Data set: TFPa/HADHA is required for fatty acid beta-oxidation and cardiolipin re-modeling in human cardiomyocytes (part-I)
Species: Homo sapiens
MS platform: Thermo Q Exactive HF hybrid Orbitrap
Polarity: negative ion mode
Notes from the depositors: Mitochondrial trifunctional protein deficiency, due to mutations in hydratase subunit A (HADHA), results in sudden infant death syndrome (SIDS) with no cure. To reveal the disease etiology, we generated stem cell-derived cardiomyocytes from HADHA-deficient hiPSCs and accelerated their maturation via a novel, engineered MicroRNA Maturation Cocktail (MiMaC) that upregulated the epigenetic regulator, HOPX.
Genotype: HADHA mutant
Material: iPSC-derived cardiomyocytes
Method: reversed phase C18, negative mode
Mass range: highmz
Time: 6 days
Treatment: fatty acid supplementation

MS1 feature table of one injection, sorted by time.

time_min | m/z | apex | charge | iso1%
9.15 | 1454.8437 | 2.0e4 | - | -
9.15 | 1536.9541 | 8.6e4 | - | -
9.15 | 1497.9756 | 8.3e4 | 1 | 86
9.15 | 1543.9816 | 7.7e4 | - | -
9.15 | 1640.0088 | 6.7e4 | - | -
9.15 | 1538.9877 | 6.6e4 | - | -
9.15 | 1579.9822 | 6.2e4 | 1 | 84
9.15 | 1551.9842 | 6.0e4 | 1 | 103
9.15 | 1615.9597 | 4.6e4 | - | -
9.15 | 1618.9368 | 4.6e4 | - | -
9.15 | 1642.9890 | 3.7e4 | 1 | 94
9.15 | 1593.9129 | 3.6e4 | - | -
9.15 | 1454.2297 | 3.2e4 | - | -
9.15 | 1554.9581 | 3.1e4 | - | -
9.15 | 1454.8014 | 2.9e4 | - | -
9.15 | 1573.9646 | 2.6e4 | - | -
9.15 | 1576.9177 | 2.0e4 | - | -
9.15 | 1658.9671 | 1.9e4 | - | -
9.15 | 1655.9675 | 1.9e4 | 1 | 106
9.15 | 1697.9671 | 1.8e4 | 1 | 111
9.15 | 1701.9604 | 1.7e4 | 1 | 84
9.15 | 1324.9183 | 1.5e4 | 1 | 92
9.15 | 1626.9878 | 4.5e4 | 1 | 54
9.15 | 1491.9495 | 3.0e4 | 1 | 96
9.15 | 1637.9513 | 2.3e4 | 1 | 73
9.15 | 1707.9943 | 2.0e4 | - | -
9.15 | 1595.9189 | 1.9e4 | 1 | 74
9.16 | 1662.9900 | 1.6e4 | - | -
9.17 | 1571.0058 | 2.0e4 | - | -
9.18 | 1564.9978 | 2.4e4 | - | -
9.18 | 1300.9101 | 2.0e4 | - | -
9.18 | 1644.9587 | 2.0e4 | - | -
9.19 | 1586.9909 | 4.9e4 | 1 | 72
9.19 | 1642.0111 | 1.8e4 | - | -
9.19 | 1579.0064 | 1.7e4 | - | -
9.19 | 1584.0174 | 5.1e4 | 1 | 97
9.19 | 1523.9943 | 2.5e4 | - | -
9.19 | 1570.0028 | 1.9e4 | - | -
9.20 | 1524.9956 | 2.2e4 | - | -
9.20 | 1565.0054 | 2.1e4 | 1 | 93
9.20 | 1666.0258 | 1.9e4 | - | -
9.22 | 1586.0155 | 3.2e4 | - | -
9.22 | 1667.0274 | 1.5e4 | - | -
9.23 | 1528.0279 | 5.1e4 | - | -
9.23 | 1272.8869 | 1.8e4 | - | -
9.24 | 1222.9149 | 2.5e4 | 1 | 107
9.25 | 1529.0310 | 5.3e4 | - | -
9.26 | 1443.0185 | 2.9e4 | - | -
9.26 | 1693.4255 | 2.8e4 | - | -
9.26 | 1695.4240 | 2.1e4 | 1 | 61
9.27 | 1694.4256 | 2.7e4 | - | -
9.27 | 1692.4266 | 2.4e4 | - | -
9.27 | 1708.4156 | 1.7e4 | 1 | 161
9.28 | 1462.0207 | 5.1e4 | 1 | 91
9.28 | 1442.0151 | 3.7e4 | - | -
9.28 | 1484.0049 | 1.8e4 | 1 | 87
9.30 | 1468.0324 | 1.9e4 | 1 | 85
9.30 | 1412.0052 | 1.7e4 | - | -
9.36 | 1532.0632 | 2.4e4 | 1 | 103
9.37 | 1300.9166 | 1.8e4 | 1 | 78
9.38 | 1408.0134 | 2.8e4 | - | -
9.38 | 1485.9369 | 2.7e4 | - | -
9.38 | 1439.0242 | 2.4e4 | - | -
9.40 | 1399.9653 | 5.4e4 | 1 | 80
9.40 | 1507.9726 | 3.7e4 | 1 | 101
9.40 | 1483.9377 | 3.6e4 | 1 | 109
9.40 | 1589.9952 | 1.7e4 | 1 | 86
9.40 | 1486.9356 | 1.7e4 | 1 | 42
9.40 | 1510.9588 | 4.4e4 | 1 | 76
9.44 | 1533.9949 | 2.0e4 | 1 | 84
9.44 | 1535.9729 | 2.8e4 | 1 | 132
9.48 | 1504.0281 | 5.6e4 | - | -
9.48 | 1560.0199 | 2.3e4 | 1 | 92
9.49 | 1505.0320 | 4.7e4 | - | -
9.55 | 1508.0631 | 3.2e4 | 1 | 90
9.55 | 1756.4175 | 1.7e4 | 1 | 137
9.55 | 1782.4351 | 1.6e4 | 1 | 152
9.57 | 1300.9188 | 3.8e4 | 1 | 80
9.74 | 1406.0143 | 2.5e4 | 1 | 82
9.74 | 1432.0309 | 8.1e4 | 1 | 86
9.74 | 1455.0170 | 3.0e4 | - | -
9.75 | 1454.0124 | 4.2e4 | - | -
9.79 | 1458.0457 | 5.5e4 | 1 | 90
9.79 | 1484.0601 | 2.1e4 | 1 | 86
9.79 | 1860.4513 | 1.7e4 | - | -
9.81 | 1481.0343 | 2.0e4 | - | -
10.07 | 1408.0286 | 2.1e4 | - | -
10.08 | 1409.0328 | 1.6e4 | - | -
10.68 | 1677.2281 | 1.8e4 | - | -
10.71 | 1675.2213 | 2.5e4 | 1 | 114
10.73 | 1216.0521 | 6.6e4 | 1 | 82
10.91 | 1554.2267 | 1.8e4 | 1 | 110
11.09 | 1218.0674 | 4.9e4 | 1 | 92
11.09 | 1244.0823 | 1.9e4 | 1 | 77
11.09 | 1744.2874 | 1.7e4 | - | -
11.25 | 1224.9165 | 4.7e4 | 1 | 50
11.25 | 1294.9524 | 2.3e4 | - | -
11.42 | 1295.9550 | 2.3e4 | 1 | 77
11.42 | 1336.9997 | 1.8e4 | - | -
11.42 | 1250.9388 | 1.8e4 | - | -
11.43 | 1249.9366 | 2.9e4 | - | -
11.43 | 1373.1416 | 2.4e4 | 1 | 41
11.48 | 1222.9138 | 8.1e4 | - | -
11.48 | 1372.1407 | 5.2e4 | - | -
11.48 | 1206.8914 | 3.4e4 | - | -
11.48 | 1337.9994 | 1.9e4 | - | -
11.61 | 1344.1943 | 1.5e4 | 1 | 80
11.89 | 1410.2450 | 1.5e4 | 1 | 102
11.90 | 1412.2594 | 2.6e4 | 1 | 73
11.91 | 1300.0051 | 1.7e4 | 1 | 101
11.92 | 1266.0363 | 6.8e4 | 1 | 33
11.97 | 1470.1810 | 4.7e4 | 1 | 107
11.97 | 1442.2755 | 1.7e4 | 1 | 101
11.97 | 1496.2034 | 3.2e4 | 1 | 100
11.97 | 1456.2866 | 2.1e4 | 1 | 120
11.98 | 1221.9823 | 1.8e4 | 1 | 80
12.00 | 1548.2267 | 1.6e4 | 1 | 87
12.02 | 1282.8771 | 4.0e4 | - | -
12.02 | 1459.3040 | 1.5e4 | 1 | 46
12.02 | 1259.8940 | 3.2e4 | - | -
12.02 | 1254.9023 | 2.4e4 | - | -
12.02 | 1261.8925 | 2.3e4 | 1 | 66
12.02 | 1517.6464 | 2.1e4 | - | -
12.04 | 1260.8918 | 3.7e4 | - | -
12.04 | 1258.8918 | 3.5e4 | - | -
12.04 | 1252.9046 | 3.3e4 | - | -
12.04 | 1305.9129 | 1.5e4 | - | -
12.04 | 1371.9470 | 1.7e4 | - | -
12.04 | 1503.6305 | 1.7e4 | - | -
12.05 | 1236.1054 | 6.8e4 | 1 | 105
12.05 | 1298.9945 | 3.5e4 | 1 | 59
12.05 | 1297.9550 | 3.5e4 | - | -
12.05 | 1222.0895 | 3.1e4 | 1 | 94
12.05 | 1212.0623 | 2.9e4 | 1 | 100
12.05 | 1306.9121 | 1.8e4 | - | -
12.05 | 1498.2208 | 1.8e4 | 1 | 144
12.07 | 1516.6429 | 2.0e4 | - | -
12.07 | 1253.8992 | 3.4e4 | - | -
12.07 | 1372.9470 | 2.1e4 | 1 | 94
12.07 | 1502.6272 | 1.6e4 | - | -
12.09 | 1266.8530 | 1.5e4 | - | -
12.09 | 1258.1285 | 4.1e4 | 1 | 107
12.10 | 1284.0804 | 2.3e4 | - | -
12.11 | 1297.9484 | 4.3e4 | - | -
12.12 | 1355.9817 | 1.7e4 | - | -
12.13 | 1531.6616 | 2.0e4 | - | -
12.13 | 1242.8706 | 4.5e4 | - | -
12.13 | 1379.9988 | 4.4e4 | - | -
12.13 | 1265.9204 | 2.5e4 | - | -
12.13 | 1234.9872 | 2.3e4 | - | -
12.13 | 1530.6580 | 1.8e4 | - | -
12.13 | 1288.9067 | 1.7e4 | - | -
12.13 | 1330.9355 | 1.7e4 | - | -
12.13 | 1352.1282 | 1.6e4 | - | -
12.13 | 1532.6638 | 1.6e4 | - | -
12.14 | 1545.6775 | 4.8e4 | 1 | 55
12.14 | 1560.6958 | 3.1e4 | - | -
12.14 | 1311.9369 | 3.0e4 | - | -
12.14 | 1308.9003 | 2.7e4 | - | -
12.14 | 1439.1232 | 2.3e4 | - | -
12.14 | 1310.9222 | 2.2e4 | - | -
12.14 | 1210.2450 | 2.2e4 | - | -
12.14 | 1269.8915 | 2.2e4 | 1 | 69
12.14 | 1267.9251 | 1.9e4 | - | -
12.14 | 1547.2337 | 1.7e4 | - | -
12.14 | 1383.9977 | 1.7e4 | - | -
12.14 | 1397.9604 | 1.6e4 | - | -
12.14 | 1353.9924 | 1.5e4 | - | -
12.15 | 1286.9152 | 6.0e4 | 1 | 51
12.15 | 1308.1524 | 5.5e4 | 1 | 46
12.15 | 1243.8687 | 5.2e4 | 1 | 66
12.15 | 1241.8685 | 4.6e4 | - | -
12.15 | 1558.6897 | 4.4e4 | 1 | 110
12.15 | 1544.6736 | 4.1e4 | - | -
12.15 | 1266.9240 | 2.9e4 | - | -
12.15 | 1210.9211 | 2.7e4 | 1 | 58
12.15 | 1310.9537 | 2.3e4 | - | -
12.15 | 1341.0067 | 2.3e4 | - | -
12.15 | 1547.2152 | 2.2e4 | - | -
12.15 | 1383.0025 | 2.1e4 | - | -
12.15 | 1254.2751 | 1.9e4 | - | -
12.15 | 1588.2776 | 1.9e4 | - | -
12.15 | 1376.9799 | 1.8e4 | - | -
12.15 | 1211.2481 | 1.8e4 | - | -
12.15 | 1397.0316 | 1.8e4 | - | -
12.15 | 1354.9934 | 1.7e4 | - | -
12.15 | 1235.9803 | 1.7e4 | - | -
12.15 | 1398.9625 | 1.5e4 | - | -
12.15 | 1312.1061 | 1.5e4 | 1 | 84
12.15 | 1358.1342 | 2.3e4 | - | -
12.15 | 1374.9714 | 1.8e4 | - | -
12.15 | 1265.8503 | 1.6e4 | - | -
12.15 | 1506.1823 | 1.6e4 | - | -
12.15 | 1341.1451 | 1.5e4 | - | -
12.15 | 1437.1241 | 1.5e4 | - | -
12.17 | 1353.1285 | 1.7e4 | - | -
12.18 | 1375.1483 | 4.9e4 | - | -
12.19 | 1283.9059 | 6.8e4 | - | -
12.19 | 1339.9985 | 4.6e4 | - | -
12.19 | 1453.1478 | 3.7e4 | - | -
12.19 | 1356.1206 | 3.6e4 | - | -
12.19 | 1329.1943 | 3.1e4 | - | -
12.19 | 1307.9005 | 3.0e4 | - | -
12.19 | 1412.1003 | 2.7e4 | - | -
12.19 | 1268.8884 | 1.9e4 | - | -
12.19 | 1506.1626 | 1.8e4 | - | -
12.19 | 1347.1770 | 1.7e4 | - | -
12.19 | 1301.0653 | 1.7e4 | - | -
12.19 | 1610.2169 | 1.7e4 | - | -
12.21 | 1356.2025 | 2.1e4 | 1 | 108
12.21 | 1375.9778 | 2.0e4 | - | -
12.21 | 1276.9662 | 1.6e4 | - | -
12.21 | 1405.0788 | 9.6e4 | - | -
12.21 | 1317.0143 | 8.0e4 | 1 | 67
12.21 | 1285.9151 | 7.3e4 | - | -
12.21 | 1223.9445 | 7.1e4 | - | -
12.21 | 1434.1242 | 7.0e4 | - | -
12.21 | 1478.1244 | 6.9e4 | 1 | 79
12.21 | 1587.7234 | 6.1e4 | 1 | 68
12.21 | 1231.9854 | 6.1e4 | - | -
12.21 | 1239.0391 | 6.1e4 | - | -
12.21 | 1316.0790 | 5.2e4 | - | -
12.21 | 1403.1357 | 4.9e4 | 1 | 38
12.21 | 1226.9367 | 4.4e4 | 1 | 49
12.21 | 1321.0552 | 4.3e4 | - | -
12.21 | 1215.9659 | 4.3e4 | 1 | 94
12.21 | 1308.9700 | 3.9e4 | - | -
12.21 | 1523.1833 | 3.9e4 | - | -
12.21 | 1284.0819 | 3.7e4 | 1 | 98
12.21 | 1302.0587 | 3.6e4 | 1 | 92
12.21 | 1452.1459 | 3.6e4 | - | -
12.21 | 1362.0163 | 3.5e4 | - | -
12.21 | 1233.9845 | 3.3e4 | - | -
12.21 | 1436.1316 | 3.0e4 | 1 | 48
12.21 | 1416.1473 | 3.0e4 | 1 | 107
12.21 | 1252.9679 | 2.8e4 | - | -
12.21 | 1261.0587 | 2.5e4 | - | -
12.21 | 1252.2899 | 2.4e4 | 1 | 78
12.21 | 1277.9901 | 2.2e4 | 1 | 99
12.21 | 1267.3076 | 2.2e4 | - | -
12.21 | 1505.1571 | 2.2e4 | - | -
12.21 | 1580.1323 | 2.1e4 | - | -
12.21 | 1479.9898 | 2.1e4 | - | -
12.21 | 1721.3670 | 2.0e4 | - | -
12.21 | 1351.9931 | 2.0e4 | - | -
12.21 | 1469.0758 | 1.9e4 | 1 | 81
12.21 | 1312.9381 | 1.9e4 | - | -
12.21 | 1596.4780 | 1.9e4 | 1 | 104
12.21 | 1496.1408 | 1.9e4 | - | -
12.21 | 1425.1241 | 1.9e4 | - | -
12.21 | 1557.1310 | 1.9e4 | - | -
12.21 | 1817.4150 | 1.8e4 | - | -
12.21 | 1598.1578 | 1.8e4 | - | -
12.21 | 1214.2035 | 1.8e4 | - | -
12.21 | 1310.3324 | 1.8e4 | - | -
12.21 | 1218.9671 | 1.8e4 | - | -
12.21 | 1628.3499 | 1.8e4 | - | -
12.21 | 1268.2920 | 1.7e4 | 1 | 82
12.21 | 1671.3940 | 1.7e4 | - | -
12.21 | 1419.1468 | 1.7e4 | - | -
12.21 | 1701.3347 | 1.6e4 | - | -
12.21 | 1455.1406 | 1.6e4 | - | -
12.21 | 1372.9748 | 1.6e4 | - | -
12.21 | 1423.0604 | 1.6e4 | - | -
12.21 | 1507.1774 | 1.5e4 | - | -
12.22 | 1401.1284 | 1.0e5 | - | -
12.22 | 1295.0300 | 9.4e4 | - | -
12.22 | 1388.0472 | 8.2e4 | 1 | 115
12.22 | 1519.1671 | 8.2e4 | 1 | 147
12.22 | 1600.7352 | 5.1e4 | 1 | 141
12.22 | 1320.9742 | 4.2e4 | - | -
12.22 | 1342.1074 | 3.2e4 | 1 | 111
12.22 | 1572.7039 | 3.2e4 | 1 | 106
12.22 | 1545.1950 | 2.8e4 | - | -
12.22 | 1537.1805 | 2.8e4 | - | -
12.22 | 1322.9710 | 2.7e4 | - | -
12.22 | 1465.0459 | 2.1e4 | 1 | 139
12.22 | 1309.8981 | 2.0e4 | - | -
12.22 | 1600.1708 | 1.9e4 | - | -
12.22 | 1279.9252 | 1.9e4 | - | -
12.22 | 1535.2992 | 1.8e4 | - | -
12.22 | 1339.3665 | 1.8e4 | - | -
12.22 | 1399.0270 | 1.7e4 | - | -
12.22 | 1568.4503 | 1.6e4 | 1 | 108
12.22 | 1983.6571 | 1.5e4 | - | -
12.22 | 1293.9417 | 1.9e4 | - | -
12.22 | 1565.1988 | 1.7e4 | - | -
12.22 | 1285.2767 | 1.6e4 | - | -
12.22 | 1320.0513 | 5.3e4 | - | -
12.22 | 1586.7199 | 5.1e4 | - | -
12.22 | 1309.9651 | 3.8e4 | - | -
12.22 | 1322.0520 | 2.7e4 | - | -
12.22 | 1562.2028 | 2.2e4 | 1 | 149
12.22 | 1448.1203 | 2.1e4 | 1 | 113
12.22 | 1532.2314 | 1.7e4 | - | -
12.22 | 1495.1247 | 1.7e4 | - | -
12.22 | 1297.0318 | 1.7e4 | - | -
12.22 | 1451.1235 | 1.5e4 | - | -
12.22 | 1223.2808 | 3.9e4 | - | -
12.22 | 1363.0193 | 3.8e4 | - | -
12.22 | 1298.0960 | 2.6e4 | 1 | 100
12.22 | 1278.9240 | 2.4e4 | - | -
12.22 | 1687.4143 | 2.3e4 | - | -
12.22 | 1413.1000 | 2.3e4 | - | -
12.22 | 1310.9504 | 2.0e4 | - | -
12.22 | 1463.1608 | 1.8e4 | - | -
12.22 | 1369.0654 | 1.7e4 | - | -
12.22 | 1215.2045 | 1.5e4 | - | -
12.22 | 1284.9175 | 6.8e4 | - | -
12.22 | 1307.9688 | 3.7e4 | - | -
12.22 | 1253.9661 | 1.6e4 | - | -
12.22 | 1440.1244 | 1.5e4 | - | -
12.23 | 1454.1462 | 3.1e4 | - | -
12.23 | 1294.3376 | 2.5e4 | - | -
12.23 | 1338.3678 | 2.2e4 | - | -
12.23 | 1424.1169 | 1.9e4 | - | -
12.23 | 1398.0308 | 1.8e4 | - | -
12.23 | 1705.3406 | 1.7e4 | - | -
12.23 | 1579.1323 | 1.7e4 | - | -
12.23 | 1653.2716 | 1.6e4 | - | -
12.24 | 1397.2582 | 2.1e4 | - | -
12.24 | 1394.2502 | 7.8e4 | 1 | 131
12.24 | 1367.0702 | 7.1e4 | - | -
12.24 | 1222.2777 | 4.6e4 | - | -
12.24 | 1411.1114 | 4.2e4 | - | -
12.24 | 1538.1867 | 3.4e4 | - | -
12.24 | 1210.2798 | 2.7e4 | 1 | 81
12.24 | 1556.1260 | 2.0e4 | - | -
12.24 | 1228.0214 | 1.7e4 | - | -
12.24 | 1302.3000 | 1.5e4 | - | -
12.25 | 1506.1805 | 2.0e4 | - | -
12.25 | 1726.3563 | 1.7e4 | - | -
12.25 | 1438.2757 | 4.2e4 | 1 | 120
12.25 | 1241.0427 | 2.3e4 | - | -
12.25 | 1270.2632 | 2.1e4 | - | -
12.25 | 1506.1719 | 2.1e4 | - | -
12.25 | 1424.2589 | 2.0e4 | 1 | 132
12.25 | 1505.2014 | 2.0e4 | - | -
12.25 | 1257.2358 | 1.5e4 | - | -
12.26 | 1668.3945 | 9.3e4 | - | -
12.26 | 1522.1773 | 6.7e4 | - | -
12.26 | 1390.0496 | 6.2e4 | - | -
12.26 | 1260.0586 | 5.8e4 | - | -
12.26 | 1477.1191 | 5.0e4 | - | -
12.26 | 1238.3136 | 4.4e4 | 1 | 88
12.26 | 1224.2952 | 4.4e4 | 1 | 67
12.26 | 1296.0330 | 4.1e4 | - | -
12.26 | 1319.9732 | 3.5e4 | - | -
12.26 | 1612.2714 | 3.1e4 | - | -
12.26 | 1217.9685 | 2.8e4 | - | -
12.26 | 1564.2036 | 2.3e4 | 1 | 70
12.26 | 1236.2954 | 2.2e4 | 1 | 111
12.26 | 1295.3411 | 2.1e4 | - | -
12.26 | 1243.2356 | 2.0e4 | - | -
12.26 | 1502.1376 | 2.0e4 | 1 | 116
12.26 | 1665.5496 | 1.9e4 | - | -
12.26 | 1536.3005 | 1.8e4 | - | -
12.26 | 1228.2187 | 1.7e4 | - | -
12.26 | 1352.9948 | 1.7e4 | - | -
12.26 | 1497.1515 | 1.6e4 | - | -
12.26 | 1559.1320 | 1.5e4 | - | -
12.26 | 1525.1847 | 1.5e4 | - | -
12.26 | 1316.0141 | 7.1e4 | - | -
12.26 | 1238.0378 | 6.9e4 | - | -
12.26 | 1240.0409 | 4.7e4 | - | -
12.26 | 1321.9679 | 3.7e4 | - | -
12.26 | 1544.2443 | 3.6e4 | - | -
12.26 | 1381.0053 | 3.3e4 | 1 | 70
12.26 | 1232.9873 | 3.3e4 | - | -
12.26 | 1461.1631 | 3.1e4 | 1 | 82
12.26 | 1614.7517 | 2.7e4 | 1 | 138
12.26 | 1546.1953 | 2.7e4 | - | -
12.26 | 1530.2295 | 2.5e4 | - | -
12.26 | 1603.7449 | 2.2e4 | - | -
12.26 | 1253.3315 | 2.2e4 | - | -
12.26 | 1581.1336 | 2.1e4 | 1 | 69
12.26 | 1637.5109 | 2.0e4 | - | -
12.26 | 1229.0218 | 2.0e4 | - | -
12.26 | 1746.3731 | 2.0e4 | - | -
12.26 | 1486.0950 | 1.9e4 | - | -
12.26 | 1422.0465 | 1.9e4 | - | -
12.26 | 1450.1237 | 1.9e4 | - | -
12.26 | 1599.1641 | 1.8e4 | - | -
12.26 | 1834.4448 | 1.8e4 | - | -
12.26 | 1330.3388 | 1.7e4 | - | -
12.26 | 1352.3817 | 1.7e4 | 1 | 66
12.26 | 1303.3017 | 1.6e4 | - | -
12.26 | 1366.4039 | 1.6e4 | - | -
12.27 | 1502.2098 | 3.2e4 | - | -
12.27 | 1256.2511 | 2.4e4 | - | -
12.27 | 1298.0074 | 2.4e4 | 1 | 88
12.27 | 1229.2199 | 1.8e4 | - | -
12.27 | 1474.4383 | 1.5e4 | - | -
12.27 | 1371.3400 | 1.5e4 | 1 | 102
12.28 | 1366.0703 | 1.1e5 | - | -
12.28 | 1433.1079 | 1.1e5 | - | -
12.28 | 1317.0805 | 5.1e4 | - | -
12.28 | 1391.0606 | 4.8e4 | - | -
12.28 | 1545.2479 | 4.6e4 | - | -
12.28 | 1264.3248 | 4.1e4 | 1 | 90
